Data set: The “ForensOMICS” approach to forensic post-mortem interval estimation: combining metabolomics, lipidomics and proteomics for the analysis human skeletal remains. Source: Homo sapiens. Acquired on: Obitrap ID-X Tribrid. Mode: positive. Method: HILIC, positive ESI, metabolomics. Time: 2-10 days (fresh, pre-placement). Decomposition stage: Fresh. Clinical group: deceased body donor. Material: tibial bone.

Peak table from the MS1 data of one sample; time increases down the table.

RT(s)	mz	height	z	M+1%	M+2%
367	472.251	5.2e4	-	-	-
368	256.128	2.6e5	1	14	-
368	151.086	1.8e5	-	-	-
368	239.102	1.7e5	-	-	-
368	252.095	1.2e5	-	-	-
368	228.170	7.8e4	-	-	-
368	426.234	5.7e4	-	-	-
368	385.379	5.0e4	-	-	-
368	230.113	4.9e4	-	-	-
370	384.188	1.2e5	-	-	-
370	148.108	5.3e4	-	-	-
370	131.094	1.9e5	-	-	-
370	577.743	1.7e5	-	-	-
370	278.110	1.7e5	-	-	-
370	406.169	5.7e4	-	-	-
370	149.023	5.0e4	-	-	-
370	130.080	4.9e4	-	-	-
371	130.104	5.8e4	-	-	-
372	196.069	7.2e4	-	-	-
372	149.128	2.1e5	-	-	-
373	393.209	5.5e4	-	-	-
374	130.101	2.3e5	-	-	-
374	198.160	6.8e4	-	-	-
374	330.165	5.2e4	-	-	-
375	271.139	1.1e5	-	-	-
375	187.155	8.0e4	-	-	-
375	173.461	1.8e5	-	-	-
376	254.113	1.2e5	-	-	-
376	293.121	8.8e4	-	-	-
376	258.144	1.0e5	-	-	-
376	184.144	5.9e4	-	-	-
376	519.041	5.9e4	-	-	-
376	272.207	4.8e4	-	-	-
378	155.053	2.8e5	-	-	-
378	178.122	6.6e4	-	-	-
378	259.176	6.4e4	-	-	-
378	115.086	4.9e4	-	-	-
379	243.144	1.1e5	-	-	-
382	549.265	2.2e5	1	26	-
382	412.219	1.2e5	-	-	-
